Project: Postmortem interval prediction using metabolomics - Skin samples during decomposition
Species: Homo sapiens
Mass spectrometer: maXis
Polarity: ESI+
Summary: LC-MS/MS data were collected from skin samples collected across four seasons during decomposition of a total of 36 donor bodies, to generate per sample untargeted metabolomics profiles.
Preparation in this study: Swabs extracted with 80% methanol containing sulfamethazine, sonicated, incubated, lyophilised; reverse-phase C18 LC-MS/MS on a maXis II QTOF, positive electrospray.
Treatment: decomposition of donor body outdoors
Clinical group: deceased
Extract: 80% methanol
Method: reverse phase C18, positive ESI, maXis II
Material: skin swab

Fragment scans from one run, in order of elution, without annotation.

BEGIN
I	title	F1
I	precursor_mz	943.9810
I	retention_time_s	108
389.741 = 10000 / 663.355 = 7793 /
188.975 = 7675 / 343.051 = 7207 /
841.924 = 5579 / 197.031 = 4768 /
340.883 = 4768 / 557.068 = 4303 /
647.116 = 4070 / 762.875 = 3952 /
688.115 = 3720 / 705.109 = 3720 /
401.180 = 3603 / 508.045 = 3371 /
702.079 = 3138 / 489.858 = 3022 /
631.069 = 3022 / 464.934 = 2790 /
430.803 = 2208 / 389.303 = 1511
END

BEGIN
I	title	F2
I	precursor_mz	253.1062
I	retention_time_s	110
253.108 = 10000 / 237.222 = 4417 /
218.164 = 1687 / 235.160 = 1656 /
174.045 = 1626 / 164.020 = 1411 /
237.092 = 1104 / 219.213 = 981 /
103.992 = 552 / 207.104 = 429
END

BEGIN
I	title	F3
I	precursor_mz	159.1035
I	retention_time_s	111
141.087 = 10000 / 159.102 = 1930 /
123.065 = 1635 / 97.067 = 1235 /
142.089 = 782 / 95.085 = 661
END

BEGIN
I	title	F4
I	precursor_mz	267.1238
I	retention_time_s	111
267.121 = 10000 / 135.042 = 2025 /
185.151 = 2025 / 243.054 = 1930 /
97.103 = 1772 / 249.189 = 1772 /
241.040 = 1550 / 249.124 = 1393 /
201.090 = 1329 / 226.997 = 1266 /
233.085 = 1076 / 191.107 = 1044 /
263.050 = 1044 / 170.933 = 570
END

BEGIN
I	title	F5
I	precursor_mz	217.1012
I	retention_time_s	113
144.085 = 10000 / 183.076 = 3494 /
199.098 = 2290 / 125.063 = 2169 /
201.112 = 2049 / 200.170 = 1898 /
183.108 = 1838 / 137.101 = 1566 /
123.069 = 1507 / 144.045 = 1265 /
178.101 = 1235 / 201.058 = 1205 /
176.053 = 1175 / 145.079 = 1025 /
215.037 = 783 / 196.022 = 753 /
201.150 = 693 / 197.019 = 512 /
181.113 = 482
END

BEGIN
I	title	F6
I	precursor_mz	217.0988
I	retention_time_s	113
183.098 = 10000 / 144.082 = 8019 /
199.088 = 4834 / 201.120 = 4834 /
101.042 = 4613 / 183.075 = 3956 /
153.079 = 3461 / 184.105 = 3461 /
201.096 = 2857 / 99.021 = 2802 /
105.035 = 2802 / 200.165 = 2691 /
201.170 = 2528 / 199.137 = 2143 /
171.070 = 2088 / 185.026 = 1923 /
82.955 = 989
END

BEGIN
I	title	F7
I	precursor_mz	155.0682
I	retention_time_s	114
155.066 = 10000 / 109.098 = 2656 /
95.085 = 2230 / 91.055 = 1904 /
108.088 = 1630 / 136.920 = 1378 /
97.060 = 1328 / 131.973 = 1254 /
137.024 = 1254 / 137.103 = 1228 /
96.051 = 1103 / 139.079 = 977 /
109.062 = 827
END

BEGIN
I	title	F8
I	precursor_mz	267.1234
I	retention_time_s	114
267.120 = 10000 / 249.110 = 1869 /
231.056 = 1748 / 111.120 = 1626 /
129.985 = 1383 / 265.123 = 1287 /
155.110 = 1213 / 251.200 = 850 /
105.026 = 728 / 181.021 = 607 /
146.092 = 364
END

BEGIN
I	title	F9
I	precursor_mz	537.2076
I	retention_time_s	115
337.103 = 10000 / 338.108 = 1517 /
225.111 = 1113 / 223.093 = 555 /
365.113 = 462 / 339.114 = 390 /
365.141 = 327 / 235.067 = 263 /
226.109 = 246 / 215.043 = 234 /
145.043 = 225
END

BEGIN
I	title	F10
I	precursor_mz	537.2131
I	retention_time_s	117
337.105 = 10000 / 338.111 = 2051 /
225.108 = 1078 / 337.015 = 466 /
339.116 = 433 / 365.144 = 367 /
223.071 = 236
END

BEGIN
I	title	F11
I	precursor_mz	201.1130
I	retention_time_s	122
183.100 = 10000 / 183.138 = 5705 /
115.076 = 4185 / 185.068 = 4185 /
184.107 = 3643 / 155.099 = 3370 /
141.124 = 3208 / 182.106 = 2825 /
169.012 = 1794 / 125.060 = 1739 /
169.155 = 1032 / 195.074 = 978
END

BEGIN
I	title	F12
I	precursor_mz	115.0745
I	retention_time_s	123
115.077 = 10000 / 97.064 = 1754 /
86.051 = 1169
END

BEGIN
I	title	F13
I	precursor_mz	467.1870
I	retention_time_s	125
467.193 = 10000 / 223.112 = 2693 /
338.118 = 2656 / 253.100 = 2588 /
189.039 = 2448 / 255.014 = 2203 /
181.043 = 2168 / 307.072 = 2133 /
309.101 = 2028 / 151.047 = 1993 /
299.048 = 1853 / 149.050 = 1818 /
307.117 = 1818 / 411.023 = 1818 /
416.115 = 1783 / 376.103 = 1748 /
153.047 = 1714 / 230.976 = 1714 /
232.966 = 1714 / 234.131 = 1678 /
267.122 = 1678 / 322.210 = 1678
END

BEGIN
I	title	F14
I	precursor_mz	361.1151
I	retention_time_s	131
181.049 = 10000 / 163.073 = 4790 /
164.076 = 1168 / 343.093 = 961 /
199.057 = 621 / 182.048 = 480 /
105.034 = 449 / 326.094 = 410 /
180.994 = 363 / 208.095 = 359 /
303.081 = 336 / 155.077 = 289 /
123.078 = 281 / 191.056 = 254 /
107.041 = 246 / 165.047 = 242 /
185.093 = 226 / 301.123 = 223 /
255.230 = 219 / 289.046 = 219 /
325.181 = 215 / 219.124 = 211
END

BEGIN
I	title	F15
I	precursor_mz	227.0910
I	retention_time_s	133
211.103 = 10000 / 149.064 = 5028 /
153.090 = 3842 / 112.046 = 3236 /
99.030 = 2399 / 135.080 = 2369 /
147.081 = 2023 / 150.062 = 1936 /
127.103 = 1879 / 109.102 = 1792 /
149.090 = 1792 / 163.084 = 1792 /
167.096 = 1792 / 179.112 = 1705 /
99.046 = 1503 / 169.114 = 1416 /
209.154 = 1386 / 191.109 = 1358 /
109.060 = 1329 / 191.040 = 1329 /
192.928 = 1243 / 166.052 = 1040
END

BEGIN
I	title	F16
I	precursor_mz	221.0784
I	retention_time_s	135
221.076 = 10000 / 203.132 = 664 /
129.099 = 468 / 204.067 = 386 /
119.081 = 304 / 190.057 = 278 /
136.115 = 266 / 163.111 = 253 /
188.027 = 234
END

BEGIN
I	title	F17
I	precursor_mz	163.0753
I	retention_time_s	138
163.073 = 10000 / 105.032 = 7139 /
106.081 = 2279 / 123.111 = 1898 /
147.099 = 1342
END

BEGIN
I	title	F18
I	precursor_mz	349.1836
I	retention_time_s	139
349.188 = 10000 / 185.081 = 1997 /
186.083 = 759 / 87.040 = 606 /
96.045 = 597 / 111.078 = 563 /
184.073 = 563 / 260.074 = 546 /
151.096 = 529 / 329.140 = 529 /
156.107 = 512 / 255.027 = 512 /
327.113 = 495 / 95.001 = 478 /
285.100 = 469 / 330.200 = 469 /
332.204 = 469 / 185.042 = 461 /
118.060 = 452 / 347.270 = 452 /
305.043 = 435 / 333.186 = 435
END

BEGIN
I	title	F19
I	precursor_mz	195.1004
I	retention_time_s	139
195.099 = 10000 / 167.067 = 1575 /
168.113 = 1575 / 164.075 = 1522 /
117.056 = 1392 / 179.106 = 1207 /
135.088 = 1050 / 168.082 = 919 /
87.956 = 472 / 179.052 = 394
END

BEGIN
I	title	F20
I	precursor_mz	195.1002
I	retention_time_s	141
195.097 = 10000 / 165.091 = 1803 /
109.058 = 1729 / 175.058 = 1704 /
167.013 = 1630 / 181.045 = 1605 /
163.043 = 1581 / 167.074 = 1432 /
121.096 = 1383 / 179.125 = 1260
END

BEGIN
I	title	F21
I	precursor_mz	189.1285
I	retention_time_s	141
161.100 = 10000 / 86.062 = 4826 /
170.155 = 3907 / 177.173 = 2528
END

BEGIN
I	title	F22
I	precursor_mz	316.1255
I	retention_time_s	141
149.061 = 10000 / 105.035 = 1105 /
150.059 = 594 / 227.091 = 331 /
209.082 = 268 / 222.160 = 266 /
281.093 = 257 / 175.123 = 240 /
148.976 = 231 / 160.136 = 231 /
183.064 = 223 / 265.075 = 220
END

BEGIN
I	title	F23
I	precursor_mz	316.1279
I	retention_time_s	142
149.060 = 10000 / 150.066 = 1594 /
105.034 = 1192 / 227.090 = 726 /
209.077 = 485 / 283.118 = 334 /
314.057 = 305 / 105.004 = 301 /
261.144 = 286 / 150.044 = 259 /
137.073 = 252 / 227.063 = 252 /
207.992 = 241 / 189.089 = 233 /
274.128 = 233 / 298.128 = 229 /
97.057 = 214 / 101.056 = 203 /
225.112 = 203 / 283.169 = 203
END

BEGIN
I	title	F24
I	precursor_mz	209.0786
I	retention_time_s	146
209.078 = 10000 / 149.059 = 1565 /
91.054 = 722 / 190.087 = 492 /
193.110 = 435 / 153.093 = 428 /
149.096 = 403 / 105.033 = 383 /
173.065 = 370 / 150.100 = 352 /
175.061 = 307 / 168.017 = 294 /
90.046 = 275 / 105.015 = 275 /
174.084 = 262 / 165.000 = 236 /
176.018 = 211 / 123.114 = 198 /
138.021 = 192 / 91.036 = 185
END

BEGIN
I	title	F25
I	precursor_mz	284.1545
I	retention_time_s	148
265.141 = 10000 / 284.156 = 6365 /
267.153 = 2018 / 247.245 = 1631 /
183.107 = 1559 / 123.117 = 1445 /
267.118 = 1402 / 266.146 = 1202 /
226.134 = 1116 / 230.133 = 1030 /
282.142 = 1030 / 149.097 = 987 /
225.077 = 987 / 282.103 = 973 /
99.034 = 959 / 132.085 = 959 /
145.058 = 944 / 105.068 = 872 /
219.020 = 830 / 265.255 = 830 /
219.124 = 815 / 265.058 = 815
END

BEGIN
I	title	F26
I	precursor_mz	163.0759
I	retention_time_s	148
131.054 = 10000 / 105.035 = 7528 /
103.058 = 4126 / 106.035 = 3043 /
145.111 = 2681 / 122.062 = 2579 /
139.972 = 2268 / 131.128 = 825
END

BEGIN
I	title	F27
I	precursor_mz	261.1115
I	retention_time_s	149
135.081 = 10000 / 185.079 = 9413 /
243.126 = 8825 / 181.070 = 8713 /
173.086 = 8592 / 213.159 = 7651 /
109.059 = 7530 / 155.104 = 6710 /
199.068 = 6589 / 234.184 = 6589 /
168.108 = 6118 / 175.066 = 6002 /
98.976 = 5768 / 177.001 = 5768 /
207.155 = 5768 / 217.054 = 5768 /
199.025 = 5648 / 143.110 = 5414 /
159.095 = 5414 / 199.112 = 5414 /
187.080 = 5177 / 239.059 = 4827
END

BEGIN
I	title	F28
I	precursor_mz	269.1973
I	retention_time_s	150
269.196 = 10000 / 112.087 = 4841 /
233.122 = 1055 / 129.097 = 838 /
179.112 = 730 / 225.103 = 671 /
113.093 = 661 / 177.012 = 651 /
211.201 = 651 / 253.140 = 602 /
130.054 = 592 / 156.081 = 572 /
200.195 = 572 / 249.170 = 572 /
175.074 = 562 / 195.042 = 552 /
169.106 = 542 / 235.141 = 542 /
193.183 = 513 / 225.990 = 513 /
228.077 = 513 / 209.091 = 493
END

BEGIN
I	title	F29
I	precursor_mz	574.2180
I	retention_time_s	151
181.049 = 10000 / 365.140 = 6338 /
343.107 = 3015 / 182.052 = 2517 /
337.098 = 2324 / 337.069 = 1450 /
261.094 = 1278 / 262.120 = 1172 /
338.097 = 836 / 224.091 = 768 /
311.068 = 750 / 263.105 = 701 /
307.089 = 653 / 555.211 = 643 /
325.057 = 624 / 200.051 = 605 /
199.055 = 586 / 209.043 = 586 /
169.047 = 576 / 99.043 = 567 /
267.123 = 567 / 366.143 = 567
END

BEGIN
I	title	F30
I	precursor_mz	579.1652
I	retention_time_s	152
579.171 = 10000 / 267.158 = 7744 /
337.102 = 7671 / 283.155 = 3892 /
265.148 = 3799 / 265.112 = 3708 /
323.149 = 3418 / 337.039 = 2710 /
365.084 = 2437 / 577.195 = 2345 /
365.136 = 2146 / 181.042 = 2128 /
338.113 = 2109 / 577.160 = 1982 /
366.155 = 1709 / 221.035 = 1654 /
167.028 = 1619 / 309.139 = 1619 /
379.086 = 1600 / 369.166 = 1490 /
323.988 = 1455 / 391.102 = 1382
END

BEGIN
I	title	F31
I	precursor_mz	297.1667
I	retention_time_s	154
297.165 = 10000 / 257.245 = 3074 /
295.114 = 1896 / 191.092 = 1851 /
250.079 = 1713 / 257.149 = 1682 /
295.183 = 1499 / 181.080 = 1116 /
295.166 = 1101 / 200.979 = 1055 /
119.040 = 1040 / 131.050 = 1040 /
203.082 = 1009 / 197.010 = 994 /
179.103 = 933 / 235.132 = 933 /
245.126 = 933 / 219.056 = 917 /
237.090 = 887 / 126.022 = 872 /
173.049 = 856 / 229.065 = 856
END

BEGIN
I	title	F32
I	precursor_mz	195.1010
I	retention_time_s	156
178.089 = 10000 / 176.113 = 9001 /
137.121 = 8623 / 161.060 = 7750 /
95.052 = 7624 / 177.115 = 7372 /
177.130 = 7372 / 132.985 = 6125 /
177.089 = 5374 / 150.039 = 4249 /
126.056 = 2000 / 167.069 = 1750
END

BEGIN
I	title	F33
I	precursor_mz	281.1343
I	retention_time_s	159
281.133 = 10000 / 265.147 = 1357 /
263.119 = 765 / 91.058 = 632 /
175.087 = 632 / 279.124 = 623 /
227.188 = 560 / 125.057 = 521 /
233.061 = 513 / 245.232 = 505 /
262.141 = 505 / 153.028 = 497 /
129.089 = 482 / 247.251 = 482 /
265.256 = 482 / 239.067 = 466 /
175.114 = 458 / 223.126 = 434 /
107.051 = 418 / 263.166 = 395 /
105.070 = 379 / 255.303 = 379
END

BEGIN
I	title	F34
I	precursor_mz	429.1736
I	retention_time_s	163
251.126 = 10000 / 233.115 = 2135 /
252.131 = 1876 / 207.102 = 1628 /
179.052 = 1495 / 133.052 = 1454 /
173.098 = 1381 / 219.102 = 1296 /
233.082 = 1055 / 201.092 = 1013 /
221.114 = 971 / 181.090 = 911 /
175.071 = 742 / 427.222 = 621 /
249.106 = 567 / 234.121 = 555 /
123.038 = 537 / 177.063 = 519 /
172.078 = 495 / 427.162 = 489 /
161.100 = 464 / 275.109 = 458
END

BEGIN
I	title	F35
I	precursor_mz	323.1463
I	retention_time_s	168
323.143 = 10000 / 305.136 = 2170 /
321.132 = 1383 / 276.089 = 673 /
121.068 = 558 / 283.269 = 522 /
177.129 = 509 / 306.141 = 467 /
179.109 = 418 / 151.073 = 358 /
265.105 = 352 / 115.034 = 340 /
265.140 = 340 / 176.132 = 327 /
181.044 = 327 / 191.005 = 315 /
221.112 = 315 / 177.094 = 309 /
95.089 = 303 / 235.107 = 297 /
226.186 = 291 / 247.136 = 291
END

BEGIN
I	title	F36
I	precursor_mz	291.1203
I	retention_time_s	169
181.050 = 10000 / 175.120 = 9288 /
254.154 = 8470 / 141.085 = 8232 /
121.061 = 6939 / 214.119 = 6939 /
149.126 = 6588 / 159.080 = 6588 /
229.119 = 6469 / 161.055 = 5998 /
211.143 = 5761 / 183.104 = 5528 /
252.086 = 5409 / 199.091 = 5176 /
245.088 = 5176 / 177.134 = 5057 /
246.149 = 4939 / 137.085 = 4820 /
110.980 = 4705 / 239.165 = 4705 /
251.019 = 4705 / 255.157 = 4705
END

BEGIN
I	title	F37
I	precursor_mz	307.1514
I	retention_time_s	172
307.149 = 10000 / 145.050 = 1016 /
305.139 = 839 / 182.062 = 710 /
181.114 = 702 / 305.100 = 677 /
137.064 = 645 / 291.112 = 597 /
181.090 = 573 / 159.083 = 565 /
179.068 = 540 / 305.249 = 524 /
167.117 = 500 / 223.104 = 492 /
235.130 = 492 / 291.172 = 484 /
199.035 = 468 / 291.131 = 468 /
125.053 = 460 / 209.168 = 452 /
111.043 = 435 / 265.154 = 435
END

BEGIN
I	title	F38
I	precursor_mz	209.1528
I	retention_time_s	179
149.057 = 10000 / 151.115 = 8446 /
105.034 = 6586 / 129.065 = 3921 /
177.009 = 3921 / 149.103 = 3820 /
131.074 = 3721 / 109.102 = 3369 /
192.147 = 3369 / 151.049 = 3016 /
190.095 = 2766 / 173.143 = 2714 /
105.068 = 2664 / 99.069 = 2615 /
120.069 = 2615 / 148.998 = 2514 /
95.081 = 2464 / 147.118 = 2464 /
182.094 = 2464 / 127.040 = 2412 /
99.039 = 2363 / 151.076 = 2363
END

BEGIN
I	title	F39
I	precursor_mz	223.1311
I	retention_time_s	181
223.132 = 10000 / 122.116 = 1810 /
179.071 = 1288 / 101.070 = 1231 /
203.014 = 1045 / 207.140 = 1008 /
109.052 = 952 / 121.996 = 952 /
111.081 = 858 / 151.066 = 746 /
189.999 = 709 / 205.118 = 709 /
145.089 = 671 / 189.086 = 634
END

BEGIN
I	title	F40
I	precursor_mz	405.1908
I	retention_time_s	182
167.072 = 10000 / 405.196 = 8901 /
387.191 = 5366 / 179.073 = 3611 /
355.146 = 3440 / 235.109 = 2952 /
233.051 = 2878 / 193.091 = 2683 /
211.203 = 2317 / 233.078 = 2317 /
227.067 = 2122 / 197.082 = 2073 /
369.228 = 1951 / 209.109 = 1926 /
355.173 = 1926 / 168.068 = 1902 /
249.145 = 1902 / 219.092 = 1854 /
163.065 = 1708 / 359.171 = 1683 /
167.034 = 1659 / 403.206 = 1635
END

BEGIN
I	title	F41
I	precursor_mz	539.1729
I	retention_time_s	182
539.177 = 10000 / 181.047 = 2954 /
337.111 = 2139 / 329.082 = 1880 /
307.148 = 1676 / 167.068 = 1343 /
223.133 = 1232 / 267.152 = 1157 /
375.177 = 1139 / 337.062 = 1037 /
395.141 = 972 / 453.125 = 944 /
343.097 = 917 / 365.137 = 908 /
366.143 = 889 / 393.193 = 889 /
371.107 = 815 / 167.111 = 797 /
189.093 = 787 / 417.195 = 778 /
324.088 = 750 / 477.151 = 741
END

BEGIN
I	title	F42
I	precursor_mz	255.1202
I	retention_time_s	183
255.117 = 10000 / 219.108 = 1403 /
219.048 = 1131 / 101.062 = 1056 /
167.099 = 1011 / 213.081 = 875 /
247.005 = 875 / 172.004 = 829 /
197.124 = 829 / 203.120 = 829 /
212.009 = 814 / 213.044 = 800 /
237.097 = 800 / 153.111 = 784 /
163.058 = 784 / 195.170 = 784 /
253.115 = 769 / 237.225 = 754 /
173.079 = 724 / 221.112 = 724 /
201.102 = 694 / 237.165 = 679
END

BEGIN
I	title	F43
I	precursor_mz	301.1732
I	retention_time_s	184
267.161 = 10000 / 283.161 = 6772 /
265.138 = 5161 / 217.094 = 4658 /
155.110 = 4053 / 183.106 = 3447 /
137.057 = 2661 / 189.112 = 2419 /
263.080 = 2358 / 171.099 = 2318 /
249.147 = 2318 / 245.061 = 2278 /
207.091 = 1976 / 159.084 = 1875 /
208.081 = 1794 / 227.054 = 1714 /
184.092 = 1693 / 127.079 = 1653 /
95.084 = 1613 / 141.095 = 1613 /
265.051 = 1613 / 209.050 = 1593
END

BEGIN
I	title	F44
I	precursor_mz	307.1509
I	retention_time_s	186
307.152 = 10000 / 305.138 = 730 /
245.078 = 152 / 291.163 = 143 /
113.026 = 123 / 165.036 = 111 /
289.095 = 111 / 145.052 = 110 /
150.065 = 105 / 289.129 = 105 /
179.060 = 99 / 256.176 = 96 /
175.073 = 95 / 99.025 = 93 /
195.127 = 93 / 209.093 = 92 /
127.021 = 90 / 233.113 = 90 /
109.066 = 89 / 265.166 = 89 /
263.072 = 87 / 289.210 = 87
END

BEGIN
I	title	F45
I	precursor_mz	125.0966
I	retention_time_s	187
125.093 = 10000 / 107.082 = 3074 /
84.962 = 1376
END

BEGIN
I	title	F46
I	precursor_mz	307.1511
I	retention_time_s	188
307.151 = 10000 / 289.143 = 224 /
305.148 = 192 / 290.183 = 154 /
291.161 = 151 / 263.094 = 146 /
167.064 = 123 / 155.113 = 114 /
111.046 = 108 / 290.145 = 108 /
181.072 = 106 / 216.103 = 106 /
166.034 = 101 / 107.088 = 100 /
183.063 = 100 / 245.136 = 100 /
249.081 = 100 / 222.139 = 98 /
259.061 = 98 / 286.067 = 98 /
153.088 = 95 / 305.301 = 95
END

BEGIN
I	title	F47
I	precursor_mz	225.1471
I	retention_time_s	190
225.145 = 10000 / 207.142 = 1632 /
127.117 = 726 / 209.060 = 710 /
166.091 = 590 / 163.148 = 567 /
166.039 = 552 / 208.098 = 537 /
149.075 = 529 / 167.097 = 529 /
181.128 = 529 / 109.054 = 506 /
99.044 = 484 / 191.179 = 484 /
209.155 = 453 / 165.092 = 446 /
137.095 = 439 / 160.122 = 370 /
209.113 = 370 / 203.021 = 363 /
166.058 = 340 / 191.118 = 310
END

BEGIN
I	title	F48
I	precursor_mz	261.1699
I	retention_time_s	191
183.139 = 10000 / 243.151 = 6688 /
245.145 = 2905 / 227.129 = 2843 /
99.081 = 2536 / 207.132 = 2372 /
217.147 = 1554 / 149.033 = 1391 /
165.121 = 1330 / 245.116 = 1330 /
107.074 = 1309 / 225.143 = 1309 /
244.156 = 1268 / 184.144 = 1248 /
201.052 = 1125 / 208.116 = 1063 /
219.074 = 982 / 225.101 = 982 /
245.171 = 941 / 127.078 = 859 /
184.089 = 818 / 208.137 = 818
END

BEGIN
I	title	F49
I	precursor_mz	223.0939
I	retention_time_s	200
223.093 = 10000 / 131.089 = 685 /
163.143 = 603 / 207.139 = 576 /
187.098 = 488 / 204.037 = 488 /
203.080 = 475 / 165.094 = 441 /
162.092 = 434 / 192.022 = 434 /
132.988 = 427 / 205.132 = 427 /
95.050 = 414 / 183.090 = 414 /
205.098 = 400 / 165.131 = 393 /
197.114 = 366 / 159.068 = 359 /
163.106 = 352 / 123.031 = 332 /
217.070 = 325 / 177.057 = 312
END

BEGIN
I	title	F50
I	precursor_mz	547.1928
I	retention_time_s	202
337.105 = 10000 / 338.109 = 1863 /
233.081 = 1224 / 337.033 = 589 /
335.182 = 520 / 181.046 = 466 /
234.080 = 308 / 337.160 = 242 /
339.100 = 232 / 339.122 = 202
END

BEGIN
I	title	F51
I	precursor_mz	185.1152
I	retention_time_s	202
185.112 = 10000 / 95.084 = 1223 /
99.046 = 1205 / 119.090 = 1188 /
137.097 = 1086 / 163.025 = 1053 /
99.077 = 968 / 181.115 = 917 /
169.081 = 900 / 161.094 = 747 /
141.059 = 696 / 163.084 = 679 /
163.104 = 611 / 166.085 = 611
END

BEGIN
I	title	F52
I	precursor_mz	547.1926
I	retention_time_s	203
337.104 = 10000 / 338.108 = 1848 /
233.079 = 1242 / 181.051 = 360 /
339.111 = 339 / 335.180 = 292 /
336.189 = 240 / 337.013 = 232
END

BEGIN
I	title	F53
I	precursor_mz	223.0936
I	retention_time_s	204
223.091 = 10000 / 163.138 = 1566 /
135.082 = 1470 / 183.140 = 1450 /
205.100 = 1450 / 182.113 = 1334 /
176.107 = 1238 / 207.107 = 1238 /
182.131 = 1199 / 121.065 = 1141 /
207.145 = 1141 / 161.132 = 1122 /
220.095 = 1122 / 194.117 = 1025 /
205.135 = 967 / 153.095 = 948 /
163.122 = 851 / 164.145 = 832 /
163.077 = 774
END

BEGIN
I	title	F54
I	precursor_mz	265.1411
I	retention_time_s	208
265.138 = 10000 / 247.129 = 973 /
197.015 = 961 / 197.072 = 875 /
231.099 = 850 / 139.110 = 813 /
165.079 = 801 / 123.110 = 788 /
207.077 = 788 / 127.082 = 751 /
166.067 = 726 / 148.090 = 714 /
249.130 = 714 / 247.112 = 702 /
179.108 = 690 / 186.145 = 677 /
181.061 = 665 / 208.065 = 665 /
167.087 = 640 / 247.056 = 640 /
135.084 = 628 / 223.078 = 628
END

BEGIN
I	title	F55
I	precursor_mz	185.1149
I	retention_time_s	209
185.115 = 10000 / 107.091 = 1349 /
139.114 = 1184 / 181.114 = 1020 /
93.069 = 970 / 149.098 = 954 /
140.099 = 938 / 137.096 = 888 /
137.056 = 855 / 163.114 = 855 /
167.070 = 822 / 121.103 = 773 /
181.088 = 773 / 96.058 = 707 /
97.100 = 691 / 81.060 = 658
END

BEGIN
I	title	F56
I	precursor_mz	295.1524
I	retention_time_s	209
295.151 = 10000 / 123.116 = 1013 /
277.186 = 963 / 194.111 = 938 /
195.082 = 888 / 293.195 = 755 /
189.086 = 681 / 153.093 = 630 /
211.082 = 614 / 193.127 = 606 /
191.078 = 598 / 278.059 = 581 /
149.093 = 573 / 125.073 = 564 /
279.169 = 548 / 171.057 = 531 /
173.129 = 531 / 279.207 = 531 /
293.141 = 515 / 150.144 = 506 /
111.078 = 498 / 153.129 = 498
END

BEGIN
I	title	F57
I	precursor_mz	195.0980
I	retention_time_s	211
195.100 = 10000 / 172.979 = 2339 /
149.060 = 1901 / 177.125 = 1901 /
178.130 = 1813 / 170.978 = 1404 /
159.108 = 1345 / 119.047 = 1257
END

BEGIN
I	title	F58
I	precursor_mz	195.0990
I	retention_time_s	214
195.097 = 10000 / 109.098 = 1192 /
97.077 = 1118 / 163.073 = 1073 /
151.043 = 969 / 144.094 = 805 /
135.111 = 745 / 167.150 = 715 /
191.019 = 715 / 177.132 = 492
END

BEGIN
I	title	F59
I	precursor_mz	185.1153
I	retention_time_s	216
185.112 = 10000 / 163.119 = 2512 /
94.075 = 1190 / 132.975 = 1141 /
125.966 = 1124 / 121.094 = 959 /
181.130 = 926 / 143.993 = 876 /
144.138 = 859 / 111.078 = 843 /
169.134 = 843 / 149.090 = 826 /
167.098 = 545 / 120.117 = 298
END

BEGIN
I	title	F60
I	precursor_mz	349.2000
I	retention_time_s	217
347.179 = 10000 / 211.129 = 7260 /
333.207 = 6254 / 313.147 = 5251 /
313.171 = 4384 / 347.232 = 3561 /
207.145 = 3471 / 194.116 = 3379 /
207.107 = 3379 / 159.106 = 3243 /
157.082 = 3197 / 315.087 = 3150 /
342.171 = 3150 / 229.079 = 3104 /
271.127 = 3104 / 333.163 = 3104 /
233.162 = 3014 / 160.209 = 2922 /
101.117 = 2786 / 183.105 = 2786 /
93.071 = 2694 / 237.119 = 2694
END

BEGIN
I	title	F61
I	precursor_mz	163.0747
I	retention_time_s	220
163.077 = 10000 / 105.035 = 2798 /
145.087 = 1482 / 107.065 = 1169 /
91.057 = 877 / 106.031 = 439
END

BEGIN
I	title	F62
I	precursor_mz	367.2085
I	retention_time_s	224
365.137 = 10000 / 195.100 = 8735 /
367.205 = 3276 / 365.192 = 2744 /
365.061 = 856 / 267.157 = 795 /
197.102 = 581 / 196.109 = 577 /
347.185 = 394 / 183.103 = 356 /
193.088 = 343 / 249.102 = 329 /
175.116 = 316 / 177.135 = 312 /
350.202 = 285 / 115.045 = 282 /
275.202 = 272 / 331.207 = 268 /
151.079 = 262 / 275.067 = 262 /
107.091 = 258 / 82.907 = 255
END

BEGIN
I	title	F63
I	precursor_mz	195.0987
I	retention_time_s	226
195.097 = 10000 / 109.033 = 1967 /
133.091 = 1746 / 182.849 = 1663 /
113.100 = 1606 / 177.123 = 1523 /
163.009 = 1274 / 113.940 = 1053 /
160.800 = 969
END
